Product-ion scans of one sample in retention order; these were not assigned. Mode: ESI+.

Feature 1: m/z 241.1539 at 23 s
241.1545 : 100 / 114.0662 : 10 / 162.0589 : 8 / 196.1020 : 8 / 122.0236 : 7 / 222.0875 : 7 / 204.0606 : 7 / 164.0661 : 6 / 141.0185 : 6 / 160.0205 : 6

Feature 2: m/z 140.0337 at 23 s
140.0355 : 100 / 121.0374 : 26 / 131.9745 : 15 / 95.0630 : 11 / 113.0179 : 9 / 97.9684 : 8 / 81.0433 : 8 / 122.0252 : 8 / 111.9684 : 8 / 96.0779 : 7

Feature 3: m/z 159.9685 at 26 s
159.9682 : 100 / 113.9620 : 33 / 141.9619 : 23 / 131.9778 : 16 / 114.0501 : 13 / 101.0625 : 11 / 97.9654 : 10 / 135.9404 : 10 / 130.0614 : 9 / 133.9591 : 9

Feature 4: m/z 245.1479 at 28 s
245.1490 : 100 / 86.0962 : 19 / 193.0070 : 17 / 216.0205 : 12 / 198.0176 : 8 / 174.9876 : 7 / 220.9998 : 6 / 188.0643 : 5 / 116.0682 : 5 / 93.0685 : 5

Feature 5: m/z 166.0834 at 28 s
166.0860 : 100 / 120.0801 : 83 / 162.0113 : 19 / 144.0002 : 17 / 151.0401 : 17 / 131.0484 : 16 / 84.9574 : 12 / 119.0157 : 11 / 131.0280 : 10 / 133.0309 : 9

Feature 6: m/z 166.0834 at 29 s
120.0805 : 100 / 166.0840 : 54 / 121.0835 : 13 / 143.9963 : 12 / 131.0500 : 10 / 103.0562 : 9 / 142.0373 : 8 / 142.8469 : 7 / 162.0047 : 6 / 125.9897 : 6

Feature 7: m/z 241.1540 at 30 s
241.1530 : 100 / 193.0100 : 10 / 192.0481 : 9 / 180.0274 : 8 / 194.0850 : 7 / 148.0140 : 6 / 81.0323 : 6 / 153.0666 : 6 / 80.0478 : 5 / 151.0367 : 5

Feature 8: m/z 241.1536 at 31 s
241.1548 : 100 / 114.0661 : 16 / 84.0776 : 14 / 141.0162 : 13 / 194.1364 : 9 / 195.2330 : 9 / 197.1000 : 8 / 234.9947 : 8 / 123.0538 : 8 / 175.0298 : 8

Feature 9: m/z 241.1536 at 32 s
241.1536 : 100 / 117.0548 : 7 / 216.9820 : 6 / 213.9730 : 6 / 164.0272 : 6 / 114.0639 : 6 / 224.0548 : 6 / 120.0845 : 5 / 225.0428 : 5 / 174.0700 : 5

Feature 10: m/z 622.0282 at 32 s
622.0280 : 100 / 539.9998 : 11 / 477.9848 : 6 / 368.0196 : 4 / 245.9436 : 4 / 240.1438 : 4 / 455.9842 : 4 / 248.9829 : 3 / 221.0913 : 3 / 328.1040 : 3

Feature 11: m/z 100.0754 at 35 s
100.0766 : 100 / 97.0103 : 12 / 88.0072 : 11

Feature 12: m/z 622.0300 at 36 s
622.0259 : 100 / 540.0115 : 12 / 413.9735 : 7 / 558.0181 : 7 / 269.9414 : 4 / 311.9483 : 4 / 477.9889 : 4 / 483.7425 : 4 / 286.9392 : 4 / 404.9041 : 4

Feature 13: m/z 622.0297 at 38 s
622.0271 : 100 / 393.9781 : 8 / 316.0753 : 6 / 539.9974 : 5 / 413.9700 : 5 / 475.9914 : 5 / 268.9226 : 4 / 417.0946 : 4 / 135.0236 : 4 / 185.0783 : 4

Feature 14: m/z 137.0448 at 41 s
137.0422 : 100 / 127.0288 : 9 / 100.0279 : 9 / 126.0475 : 7

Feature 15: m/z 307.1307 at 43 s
132.0833 : 100 / 307.1311 : 69 / 84.0784 : 21 / 272.1222 : 16 / 285.0596 : 13 / 289.2506 : 12 / 188.0298 : 12 / 271.0548 : 11 / 189.0094 : 11 / 228.0660 : 11

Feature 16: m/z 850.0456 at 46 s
807.9984 : 100 / 850.0489 : 29 / 809.0070 : 16 / 675.9755 : 11 / 695.9978 : 10 / 563.9667 : 9 / 344.0156 : 6 / 566.9003 : 6 / 494.0029 : 6 / 696.9863 : 6

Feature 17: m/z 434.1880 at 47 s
434.1850 : 100 / 169.0955 : 10 / 210.0784 : 10 / 432.2126 : 9 / 201.0706 : 8 / 416.1537 : 8 / 304.1177 : 7 / 323.1576 : 6 / 145.0495 : 6 / 220.0116 : 6

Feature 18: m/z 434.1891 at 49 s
434.1877 : 100 / 169.0954 : 19 / 416.1859 : 13 / 323.1542 : 12 / 179.0634 : 8 / 257.1933 : 6 / 320.9877 : 5 / 415.1175 : 5 / 214.0963 : 5 / 234.0034 : 5

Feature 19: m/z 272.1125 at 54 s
272.1136 : 100 / 138.0151 : 17 / 141.0255 : 17 / 202.0425 : 14 / 223.1059 : 12 / 140.1082 : 12 / 186.1236 : 11 / 117.9339 : 10 / 230.2255 : 10 / 149.0806 : 10

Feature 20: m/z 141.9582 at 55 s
113.9653 : 100 / 131.9746 : 49 / 97.9690 : 23 / 115.9774 : 11 / 141.9594 : 11 / 124.0693 : 9

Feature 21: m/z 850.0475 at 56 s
808.0016 : 100 / 850.0353 : 37 / 675.9907 : 19 / 809.0158 : 12 / 527.4669 : 8 / 807.8223 : 8 / 346.9796 : 7 / 806.6093 : 7 / 562.0839 : 7 / 505.0178 : 6

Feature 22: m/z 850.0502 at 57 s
807.9944 : 100 / 850.0509 : 36 / 808.9913 : 19 / 675.9858 : 10 / 563.9656 : 7 / 262.9623 : 7 / 466.9769 : 7 / 798.1152 : 6 / 451.0024 : 6 / 258.1039 : 6

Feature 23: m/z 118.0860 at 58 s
118.0855 : 100 / 99.0418 : 13

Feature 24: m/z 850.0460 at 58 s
808.0067 : 100 / 850.0430 : 28 / 809.0000 : 20 / 675.9814 : 11 / 245.9370 : 10 / 543.9596 : 7 / 536.6674 : 6 / 563.9651 : 5 / 724.4969 : 5 / 456.4367 : 4

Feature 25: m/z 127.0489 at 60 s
127.0461 : 100 / 84.9597 : 33 / 97.9931 : 19 / 99.0036 : 17 / 116.9675 : 14 / 113.0157 : 13 / 80.9709 : 9 / 102.9580 : 6 / 99.0414 : 5

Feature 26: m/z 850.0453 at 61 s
807.9980 : 100 / 675.9806 : 18 / 809.0042 : 14 / 265.0756 : 8 / 675.9301 : 7 / 747.9263 : 6 / 165.9459 : 6 / 220.0595 : 5 / 451.9827 : 5 / 438.0056 : 5

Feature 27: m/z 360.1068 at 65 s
136.0631 : 100 / 358.1062 : 23 / 84.0421 : 20 / 137.0614 : 19 / 139.0429 : 18 / 318.9128 : 16 / 170.0606 : 16 / 316.0806 : 15 / 231.0422 : 15 / 197.0909 : 14

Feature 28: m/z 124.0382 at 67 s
124.0401 : 100 / 84.9544 : 49 / 100.0594 : 47 / 85.0139 : 24 / 100.1079 : 19

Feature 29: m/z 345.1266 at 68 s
345.1279 : 100 / 105.0323 : 23 / 132.0434 : 17 / 194.0688 : 16 / 331.0337 : 15 / 332.0835 : 14 / 86.0968 : 14 / 285.1846 : 14 / 240.9664 : 13 / 243.0956 : 12

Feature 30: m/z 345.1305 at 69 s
345.1277 : 100 / 327.1152 : 28 / 116.0754 : 20 / 343.1978 : 19 / 132.0816 : 17 / 242.1036 : 17 / 132.0440 : 17 / 308.0856 : 15 / 284.1123 : 15 / 259.1181 : 14

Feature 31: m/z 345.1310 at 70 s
345.1327 : 100 / 327.1161 : 22 / 276.0681 : 21 / 233.0470 : 17 / 284.1089 : 16 / 287.1105 : 16 / 282.1005 : 16 / 343.1140 : 16 / 120.0854 : 15 / 300.0701 : 14

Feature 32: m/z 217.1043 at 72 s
217.1049 : 100 / 198.0754 : 23 / 86.0965 : 20 / 194.0960 : 15 / 175.1237 : 15 / 215.0447 : 14 / 120.0506 : 13 / 192.9995 : 12 / 190.9924 : 11 / 196.1142 : 11

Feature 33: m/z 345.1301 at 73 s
345.1296 : 100 / 327.1255 : 29 / 148.0582 : 23 / 187.0847 : 20 / 232.1050 : 19 / 152.0602 : 17 / 300.1291 : 17 / 343.1074 : 16 / 132.0440 : 16 / 302.1235 : 16

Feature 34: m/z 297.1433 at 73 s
297.1415 : 100 / 126.0535 : 28 / 134.0570 : 19 / 210.1093 : 19 / 204.1120 : 17 / 255.1170 : 17 / 295.1621 : 16 / 180.1470 : 15 / 162.0921 : 14 / 214.0481 : 14

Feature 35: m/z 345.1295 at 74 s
345.1291 : 100 / 327.1208 : 41 / 302.1246 : 35 / 259.1110 : 21 / 330.1741 : 20 / 328.1239 : 19 / 151.0640 : 17 / 216.0976 : 15 / 247.0743 : 15 / 122.1452 : 13

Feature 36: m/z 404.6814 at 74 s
395.6733 : 100 / 138.0550 : 51 / 186.0763 : 51 / 168.0622 : 45 / 126.0561 : 32 / 173.0928 : 28 / 385.1589 : 26 / 396.1788 : 24 / 128.0721 : 20 / 388.1504 : 18

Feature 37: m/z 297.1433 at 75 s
297.1432 : 100 / 192.0259 : 10 / 287.1414 : 10 / 277.0703 : 9 / 86.0961 : 9 / 292.1380 : 9 / 244.0574 : 8 / 295.1402 : 7 / 187.0871 : 7 / 277.2916 : 7

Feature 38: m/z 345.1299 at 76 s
343.1735 : 100 / 343.1101 : 93 / 303.1292 : 82 / 327.1317 : 69 / 300.0538 : 54 / 140.0919 : 53 / 260.1328 : 53 / 86.0966 : 51 / 255.1105 : 51 / 323.0454 : 51

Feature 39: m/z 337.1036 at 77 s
337.1031 : 100 / 164.0762 : 30 / 335.1679 : 21 / 175.1208 : 19 / 220.0690 : 18 / 206.1009 : 17 / 327.1527 : 17 / 247.1141 : 16 / 327.0891 : 16 / 335.2296 : 16

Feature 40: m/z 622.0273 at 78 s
622.0299 : 100 / 619.2421 : 17 / 393.9743 : 9 / 540.0042 : 9 / 274.9316 : 9 / 294.0476 : 8 / 349.9621 : 7 / 558.0104 : 7 / 477.9893 : 7 / 475.9966 : 6

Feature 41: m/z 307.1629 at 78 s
307.1651 : 100 / 305.0695 : 16 / 261.1607 : 15 / 246.1024 : 12 / 268.1191 : 11 / 290.1326 : 11 / 264.9032 : 11 / 84.0812 : 11 / 296.0575 : 10 / 132.0985 : 9

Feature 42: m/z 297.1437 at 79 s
297.1436 : 100 / 295.1634 : 14 / 126.0578 : 11 / 192.0274 : 8 / 192.1011 : 7 / 255.1340 : 5 / 253.1441 : 5 / 280.0764 : 4 / 200.0632 : 4 / 272.1462 : 3

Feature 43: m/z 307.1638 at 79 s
307.1630 : 100 / 171.0842 : 21 / 261.1583 : 19 / 281.1161 : 15 / 116.0741 : 11 / 169.0555 : 11 / 305.1435 : 11 / 162.0892 : 10 / 136.0727 : 10 / 150.0624 : 9

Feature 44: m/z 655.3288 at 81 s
655.3281 : 100 / 558.2708 : 33 / 231.1337 : 30 / 199.1051 : 9 / 494.1732 : 8 / 227.1044 : 8 / 211.1103 : 7 / 187.1056 : 7 / 425.2089 : 7 / 328.1585 : 7

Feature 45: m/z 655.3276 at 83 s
655.3297 : 100 / 231.1354 : 26 / 558.2729 : 22 / 328.1478 : 14 / 559.2734 : 14 / 142.0479 : 10 / 445.2249 : 7 / 232.1417 : 7 / 215.1066 : 6 / 211.1060 : 6

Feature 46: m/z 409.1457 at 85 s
409.1487 : 100 / 166.0720 : 60 / 170.0481 : 28 / 244.0799 : 18 / 227.1141 : 17 / 120.0794 : 16 / 407.1528 : 16 / 217.0486 : 15 / 136.0904 : 14 / 169.0502 : 13

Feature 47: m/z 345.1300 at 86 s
345.1310 : 100 / 284.1149 : 14 / 327.1193 : 12 / 302.1179 : 11 / 259.1215 : 10 / 151.0640 : 9 / 132.0474 : 8 / 226.0824 : 6 / 269.0161 : 6 / 232.1080 : 5

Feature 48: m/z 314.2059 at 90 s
314.2032 : 100 / 149.0602 : 45 / 156.0763 : 36 / 223.1030 : 30 / 297.1479 : 23 / 181.1322 : 23 / 268.1786 : 20 / 116.0709 : 19 / 165.1049 : 18 / 202.0500 : 18

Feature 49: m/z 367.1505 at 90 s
247.1058 : 100 / 365.1289 : 91 / 351.1075 : 90 / 168.0771 : 74 / 365.1548 : 70 / 188.0679 : 65 / 279.7740 : 58 / 347.1300 : 58 / 216.0923 : 55 / 285.0832 : 54

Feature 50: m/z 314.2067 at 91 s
314.2071 : 100 / 191.0095 : 13 / 248.1266 : 11 / 269.1878 : 11 / 178.0846 : 11 / 110.0712 : 9 / 202.0939 : 9 / 268.1991 : 9 / 312.1433 : 9 / 295.1194 : 8

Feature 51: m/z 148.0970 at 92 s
148.0973 : 100 / 140.0827 : 34 / 113.0628 : 17 / 114.0667 : 8 / 140.0606 : 6 / 126.0614 : 6 / 98.0346 : 6 / 115.0587 : 5 / 130.0699 : 4

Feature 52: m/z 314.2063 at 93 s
314.2075 : 100 / 268.2056 : 21 / 110.0721 : 19 / 269.1853 : 18 / 268.1741 : 17 / 149.0570 : 15 / 209.0265 : 12 / 117.0743 : 11 / 169.1057 : 11 / 188.0809 : 10

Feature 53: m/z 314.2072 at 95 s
314.2068 : 100 / 114.0668 : 62 / 312.1722 : 32 / 269.1868 : 28 / 297.1598 : 27 / 143.1197 : 22 / 197.1327 : 22 / 182.0827 : 20 / 227.1059 : 19 / 274.0399 : 18

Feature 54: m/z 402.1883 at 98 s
402.1927 : 100 / 303.1429 : 54 / 114.0668 : 52 / 116.0721 : 43 / 400.2174 : 42 / 142.0840 : 30 / 400.1681 : 30 / 258.1502 : 26 / 86.1005 : 25 / 357.1950 : 25

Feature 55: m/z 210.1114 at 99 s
210.1148 : 100 / 149.0572 : 17 / 146.0814 : 16 / 147.0932 : 15 / 126.0203 : 13 / 163.0503 : 13 / 186.0468 : 12 / 193.1066 : 12 / 104.9185 : 11 / 117.0512 : 9

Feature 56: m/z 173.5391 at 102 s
161.0118 : 100 / 170.0175 : 70 / 148.0381 : 64 / 147.0130 : 58 / 113.9636 : 51 / 162.0319 : 35 / 131.9766 : 35 / 92.0520 : 27 / 162.0558 : 21 / 156.1009 : 20

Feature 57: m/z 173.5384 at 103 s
161.0122 : 100 / 148.0387 : 62 / 170.0151 : 49 / 113.9637 : 32 / 162.0146 : 22 / 153.0248 : 19 / 162.0513 : 17 / 161.0450 : 16 / 147.0133 : 13 / 114.9688 : 13

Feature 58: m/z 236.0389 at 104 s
236.0385 : 100 / 162.0527 : 73 / 226.0019 : 40 / 192.0641 : 36 / 207.0272 : 34 / 163.0582 : 34 / 171.1130 : 32 / 212.0225 : 32 / 221.0196 : 31 / 178.0031 : 30

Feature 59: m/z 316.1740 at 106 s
316.1711 : 100 / 277.1283 : 98 / 307.6775 : 98 / 275.1690 : 73 / 314.1129 : 72 / 299.1782 : 66 / 149.0587 : 64 / 201.1244 : 63 / 116.0678 : 59 / 302.1176 : 49

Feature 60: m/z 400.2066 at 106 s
400.2064 : 100 / 398.1966 : 19 / 398.1373 : 13 / 247.0999 : 13 / 355.1999 : 13 / 241.0760 : 12 / 354.1950 : 12 / 215.1418 : 10 / 295.1571 : 10 / 251.1142 : 9

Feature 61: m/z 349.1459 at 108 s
349.1436 : 100 / 331.1301 : 82 / 347.1187 : 80 / 347.1664 : 80 / 252.0485 : 53 / 206.1139 : 49 / 86.0964 : 47 / 225.1018 : 45 / 332.1117 : 40 / 113.0588 : 38

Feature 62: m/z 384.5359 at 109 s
382.1978 : 100 / 382.1493 : 96 / 338.2143 : 68 / 263.1391 : 62 / 283.0843 : 62 / 218.0961 : 59 / 202.1260 : 58 / 294.1649 : 51 / 165.0555 : 50 / 86.0981 : 49

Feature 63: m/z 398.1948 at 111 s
398.1912 : 100 / 334.1800 : 33 / 187.1451 : 23 / 396.2214 : 19 / 215.1380 : 19 / 352.1873 : 16 / 126.0527 : 15 / 378.1830 : 13 / 396.1714 : 12 / 396.1341 : 11

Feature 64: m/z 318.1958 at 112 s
155.0795 : 100 / 187.1059 : 90 / 316.1882 : 77 / 157.0912 : 71 / 316.1604 : 66 / 299.1200 : 63 / 110.0703 : 58 / 159.1065 : 55 / 203.0767 : 54 / 259.1195 : 53

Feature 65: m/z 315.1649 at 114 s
114.0652 : 100 / 315.1635 : 79 / 236.0896 : 43 / 253.1195 : 43 / 208.0984 : 39 / 313.1402 : 39 / 278.1039 : 35 / 250.1068 : 19 / 164.1061 : 17 / 140.0733 : 13

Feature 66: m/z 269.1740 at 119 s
269.1735 : 100 / 233.1524 : 27 / 251.1628 : 20 / 173.1316 : 18 / 93.0694 : 15 / 211.1343 : 15 / 248.1539 : 14 / 107.0833 : 14 / 253.0656 : 14 / 151.0761 : 12

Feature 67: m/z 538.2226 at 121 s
458.2648 : 100 / 538.2256 : 83 / 206.1166 : 36 / 459.2664 : 26 / 222.1122 : 20 / 294.2150 : 20 / 221.1290 : 15 / 302.0693 : 13 / 165.0567 : 9 / 310.2154 : 8

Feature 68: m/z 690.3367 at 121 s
213.1237 : 100 / 690.3361 : 39 / 688.3136 : 13 / 301.1186 : 12 / 214.1265 : 12 / 329.1159 : 11 / 230.0860 : 10 / 281.0948 : 10 / 672.3202 : 10 / 347.1234 : 9

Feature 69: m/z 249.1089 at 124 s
249.1090 : 100 / 120.0821 : 8 / 114.0657 : 5 / 226.2279 : 5 / 161.0953 : 4 / 210.7833 : 4 / 205.0553 : 3 / 116.1006 : 3 / 146.0338 : 3 / 240.0067 : 3

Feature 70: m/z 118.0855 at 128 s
118.0858 : 100 / 100.1119 : 5

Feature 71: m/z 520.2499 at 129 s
520.2472 : 100 / 258.1154 : 35 / 129.0655 : 32 / 500.2074 : 30 / 498.4956 : 29 / 196.0923 : 28 / 102.0549 : 27 / 116.0728 : 26 / 503.1672 : 24 / 203.1044 : 24

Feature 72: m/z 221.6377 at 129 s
107.0504 : 100 / 206.1160 : 97 / 121.0653 : 62 / 189.0807 : 15 / 207.1174 : 13 / 104.9970 : 13 / 97.9675 : 12 / 197.1548 : 11 / 91.0558 : 11 / 183.0799 : 11

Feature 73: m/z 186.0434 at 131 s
149.0590 : 100 / 121.0640 : 96 / 186.0410 : 80 / 140.1079 : 26 / 154.0308 : 17 / 126.0927 : 13 / 136.9517 : 12 / 144.9781 : 12 / 170.0867 : 12 / 84.9594 : 11

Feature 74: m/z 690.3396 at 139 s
690.3430 : 100 / 213.1223 : 90 / 285.0222 : 37 / 672.3395 : 22 / 347.1279 : 21 / 449.1453 : 21 / 279.1360 : 21 / 182.0603 : 20 / 498.1731 : 18 / 287.0258 : 18

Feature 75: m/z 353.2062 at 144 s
164.0677 : 100 / 210.1113 : 92 / 353.2063 : 75 / 182.0801 : 36 / 211.0974 : 33 / 136.0764 : 31 / 126.0907 : 23 / 163.0622 : 20 / 217.0517 : 19 / 83.0882 : 17

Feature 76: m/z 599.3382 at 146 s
371.2262 : 100 / 599.3365 : 95 / 169.0964 : 81 / 510.2910 : 71 / 282.1758 : 33 / 326.1673 : 31 / 229.1216 : 29 / 254.1851 : 29 / 597.2173 : 27 / 511.2898 : 25

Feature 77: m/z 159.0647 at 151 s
159.0628 : 100 / 108.0170 : 12 / 140.0470 : 11 / 114.9679 : 10 / 141.9422 : 9 / 106.9898 : 7 / 78.9859 : 7 / 117.9603 : 7

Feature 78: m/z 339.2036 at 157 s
337.1017 : 100 / 166.0871 : 75 / 102.0579 : 36 / 120.0772 : 33 / 277.1218 : 25 / 269.2102 : 21 / 270.1899 : 21 / 167.0902 : 18 / 225.1684 : 14 / 294.1904 : 13

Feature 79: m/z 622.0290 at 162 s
622.0347 : 100 / 136.0729 : 16 / 606.2562 : 14 / 205.0980 : 11 / 273.1203 : 11 / 177.0526 : 8 / 371.9655 : 8 / 539.9955 : 8 / 419.1940 : 8 / 413.9661 : 8

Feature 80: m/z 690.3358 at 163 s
213.1217 : 100 / 690.3356 : 37 / 311.1005 : 13 / 301.1168 : 11 / 329.1106 : 10 / 212.0781 : 10 / 319.1292 : 10 / 347.1282 : 10 / 672.3119 : 9 / 248.0871 : 9

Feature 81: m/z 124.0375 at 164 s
123.0549 : 100 / 124.0394 : 45 / 124.0902 : 11 / 123.0936 : 5

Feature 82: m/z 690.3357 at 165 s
213.1214 : 100 / 690.3332 : 41 / 329.1211 : 16 / 687.2625 : 15 / 687.2900 : 14 / 672.3150 : 12 / 301.1307 : 11 / 636.3070 : 11 / 424.1910 : 11 / 230.0825 : 10

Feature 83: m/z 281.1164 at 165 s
281.1153 : 100 / 107.0480 : 28 / 145.0663 : 18 / 133.0634 : 16 / 161.0429 : 8 / 84.0820 : 8 / 239.0995 : 8 / 187.0775 : 8 / 137.0519 : 7 / 261.0952 : 7

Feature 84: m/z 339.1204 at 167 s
339.1187 : 100 / 337.1040 : 79 / 319.1576 : 27 / 321.1702 : 22 / 337.1589 : 19 / 337.1830 : 16 / 337.2184 : 15 / 310.8734 : 14 / 284.0581 : 14 / 178.0853 : 13

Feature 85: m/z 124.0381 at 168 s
124.0373 : 100 / 96.0452 : 14 / 113.9649 : 10

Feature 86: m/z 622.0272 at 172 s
622.0270 : 100 / 317.1312 : 8 / 473.2456 : 8 / 329.9610 : 8 / 619.2613 : 7 / 620.2843 : 7 / 393.9668 : 7 / 596.7360 : 7 / 620.3467 : 6 / 309.1824 : 6

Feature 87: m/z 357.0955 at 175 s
357.0944 : 100 / 297.0706 : 16 / 269.0787 : 14 / 339.0877 : 8 / 133.1082 : 7 / 354.8157 : 7 / 333.1855 : 6 / 199.0736 : 6 / 225.0410 : 6 / 273.1786 : 6

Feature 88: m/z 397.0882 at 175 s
397.0904 : 100 / 234.1503 : 58 / 232.0932 : 17 / 395.1657 : 17 / 187.1046 : 16 / 235.1496 : 15 / 361.2891 : 14 / 379.2245 : 14 / 216.1398 : 13 / 266.1186 : 13

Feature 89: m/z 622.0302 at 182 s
622.0306 : 100 / 540.0034 : 7 / 619.2191 : 7 / 619.2775 : 6 / 541.0114 : 6 / 558.0182 : 5 / 475.9923 : 5 / 273.1533 : 5 / 226.9788 : 5 / 620.2982 : 5

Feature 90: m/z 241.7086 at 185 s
233.1939 : 100 / 159.1157 : 95 / 156.0908 : 65 / 199.1558 : 65 / 185.1124 : 60 / 230.1005 : 58 / 119.1005 : 53 / 155.1114 : 52 / 147.0696 : 48 / 231.1722 : 48

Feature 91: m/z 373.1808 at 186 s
373.1788 : 100 / 284.1480 : 12 / 271.1161 : 12 / 224.8884 : 11 / 329.1132 : 8 / 157.1003 : 8 / 345.1802 : 8 / 145.0974 : 8 / 173.1275 : 8 / 353.1895 : 8

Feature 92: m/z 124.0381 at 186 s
124.0404 : 100 / 112.0139 : 22 / 122.0159 : 19 / 80.0507 : 18 / 113.9675 : 10

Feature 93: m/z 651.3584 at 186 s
588.2559 : 100 / 570.2406 : 88 / 651.3620 : 83 / 264.1231 : 52 / 387.1953 : 37 / 359.1965 : 35 / 589.2559 : 25 / 341.1895 : 24 / 482.2657 : 23 / 648.2930 : 22

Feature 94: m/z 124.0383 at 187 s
124.0391 : 100 / 80.0508 : 23 / 94.0273 : 12

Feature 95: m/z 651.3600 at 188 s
264.1234 : 100 / 651.3586 : 51 / 387.1895 : 23 / 212.1317 : 22 / 633.3552 : 20 / 407.1884 : 19 / 198.0908 : 18 / 230.1339 : 18 / 482.2620 : 18 / 311.1759 : 17

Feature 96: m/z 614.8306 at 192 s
614.8288 : 100 / 217.0803 : 81 / 245.0766 : 37 / 534.4205 : 29 / 613.3089 : 23 / 315.1308 : 21 / 570.2437 : 21 / 244.0924 : 20 / 570.2092 : 18 / 401.3069 : 18

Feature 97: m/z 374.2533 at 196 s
374.2513 : 100 / 171.1375 : 12 / 135.1183 : 12 / 355.2236 : 11 / 298.0978 : 11 / 372.2548 : 10 / 137.0571 : 8 / 238.0426 : 8 / 175.1135 : 8 / 357.2388 : 7

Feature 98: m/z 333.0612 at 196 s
295.0936 : 100 / 324.2420 : 55 / 315.2378 : 44 / 315.7372 : 34 / 313.1046 : 33 / 107.0526 : 30 / 277.0797 : 27 / 149.0628 : 23 / 249.0881 : 22 / 231.0780 : 20

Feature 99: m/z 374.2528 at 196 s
374.2539 : 100 / 298.0978 : 18 / 135.1153 : 15 / 136.0612 : 13 / 372.2023 : 9 / 137.0650 : 8 / 372.2455 : 8 / 109.1040 : 8 / 298.1722 : 7 / 320.1805 : 6

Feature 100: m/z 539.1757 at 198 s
507.4967 : 100 / 539.1678 : 96 / 485.1453 : 87 / 148.0053 : 75 / 503.1498 : 75 / 377.0971 : 66 / 498.4947 : 66 / 536.4408 : 59 / 419.1157 : 54 / 537.4509 : 53

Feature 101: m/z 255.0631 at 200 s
255.0643 : 100 / 137.0215 : 18 / 253.2113 : 15 / 235.1156 : 13 / 81.0574 : 9 / 95.0852 : 8 / 111.0469 : 8 / 128.0625 : 8 / 159.1202 : 8 / 194.0227 : 8

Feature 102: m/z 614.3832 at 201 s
614.3834 : 100 / 534.4255 : 78 / 516.4153 : 22 / 535.4290 : 22 / 517.4093 : 11 / 428.3168 : 10 / 499.3912 : 8 / 410.3035 : 7 / 536.4338 : 5 / 446.3253 : 5

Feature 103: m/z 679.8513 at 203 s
679.8477 : 100 / 171.1488 : 46 / 136.0747 : 41 / 321.1878 : 30 / 362.2093 : 29 / 499.2514 : 23 / 580.7679 : 21 / 120.0790 : 21 / 285.1321 : 20 / 159.0917 : 19

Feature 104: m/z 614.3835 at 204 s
534.4258 : 100 / 614.3843 : 50 / 516.4166 : 43 / 535.4296 : 30 / 517.4144 : 18 / 499.3932 : 11 / 611.4291 : 9 / 536.4338 : 9 / 410.3019 : 7 / 518.4268 : 6

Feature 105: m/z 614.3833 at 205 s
534.4277 : 100 / 614.3873 : 49 / 516.4137 : 36 / 535.4315 : 25 / 518.4263 : 24 / 536.4420 : 22 / 517.4128 : 20 / 611.4240 : 11 / 612.3536 : 10 / 479.3889 : 9

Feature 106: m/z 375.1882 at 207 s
204.0599 : 100 / 321.2474 : 52 / 269.1927 : 45 / 337.2071 : 38 / 165.0420 : 38 / 337.2404 : 33 / 357.1771 : 33 / 339.2212 : 30 / 365.6585 : 28 / 122.0748 : 26

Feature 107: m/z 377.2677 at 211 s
341.2502 : 100 / 375.1689 : 27 / 359.2646 : 23 / 375.2704 : 21 / 323.2295 : 18 / 119.0852 : 17 / 233.0641 : 16 / 364.1114 : 16 / 229.1576 : 15 / 329.1064 : 15

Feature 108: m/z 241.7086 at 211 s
233.1960 : 100 / 173.1280 : 85 / 178.1498 : 78 / 211.1320 : 78 / 178.9775 : 69 / 106.0947 : 61 / 184.0536 : 59 / 203.1407 : 59 / 167.0261 : 58 / 168.1457 : 58

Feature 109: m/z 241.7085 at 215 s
174.0645 : 100 / 173.1326 : 93 / 225.2025 : 93 / 240.1694 : 84 / 173.0645 : 81 / 234.2060 : 74 / 223.1519 : 70 / 212.1304 : 67 / 116.0929 : 65 / 156.0800 : 63

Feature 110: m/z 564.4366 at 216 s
564.4389 : 100 / 448.3443 : 26 / 561.2719 : 10 / 561.3493 : 10 / 467.3183 : 8 / 547.4233 : 8 / 430.3307 : 7 / 117.0706 : 7 / 536.4518 : 7 / 441.2310 : 7

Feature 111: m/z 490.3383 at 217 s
490.3374 : 100 / 345.1452 : 30 / 488.2361 : 15 / 475.3872 : 13 / 439.3680 : 10 / 346.1366 : 10 / 265.2209 : 9 / 116.0703 : 8 / 457.3792 : 8 / 476.3837 : 8

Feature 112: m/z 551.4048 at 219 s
551.4046 : 100 / 536.2323 : 29 / 518.2285 : 16 / 448.3403 : 14 / 500.2168 : 10 / 537.2387 : 10 / 533.3984 : 8 / 126.0925 : 6 / 462.3641 : 6 / 473.3820 : 5

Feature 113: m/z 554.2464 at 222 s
554.2468 : 100 / 551.4046 : 47 / 515.3907 : 22 / 536.2416 : 21 / 552.4044 : 15 / 533.3972 : 13 / 500.2116 : 12 / 126.0222 : 10 / 457.3750 : 10 / 344.1703 : 9

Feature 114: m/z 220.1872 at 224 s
157.1029 : 100 / 187.1649 : 100 / 183.7993 : 86 / 172.1282 : 82 / 201.1630 : 77 / 203.7869 : 77 / 145.0993 : 70 / 180.0974 : 70 / 177.1233 : 68 / 147.1347 : 64

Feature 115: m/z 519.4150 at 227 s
519.4154 : 100 / 448.3441 : 28 / 449.3432 : 11 / 507.5014 : 5 / 248.0957 : 4 / 480.2862 : 4 / 517.2894 : 4 / 400.6573 : 4 / 159.1159 : 4 / 110.0710 : 3

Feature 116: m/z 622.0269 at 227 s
622.0278 : 100 / 620.4647 : 12 / 287.9455 : 10 / 199.1776 : 10 / 619.4681 : 10 / 619.3236 : 9 / 510.9545 : 8 / 619.4249 : 8 / 573.1808 : 7 / 437.1492 : 7

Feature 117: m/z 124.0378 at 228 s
124.0394 : 100 / 84.9597 : 9

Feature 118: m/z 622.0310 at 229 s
622.0297 : 100 / 544.4040 : 18 / 619.4744 : 13 / 240.1685 : 11 / 620.3121 : 10 / 545.4122 : 8 / 619.3281 : 8 / 619.2694 : 8 / 620.4673 : 8 / 477.9873 : 7

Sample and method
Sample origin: Mus musculus
Acquired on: maXis
Preparation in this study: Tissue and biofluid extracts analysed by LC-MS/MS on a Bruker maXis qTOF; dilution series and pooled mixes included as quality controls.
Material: feces
Title: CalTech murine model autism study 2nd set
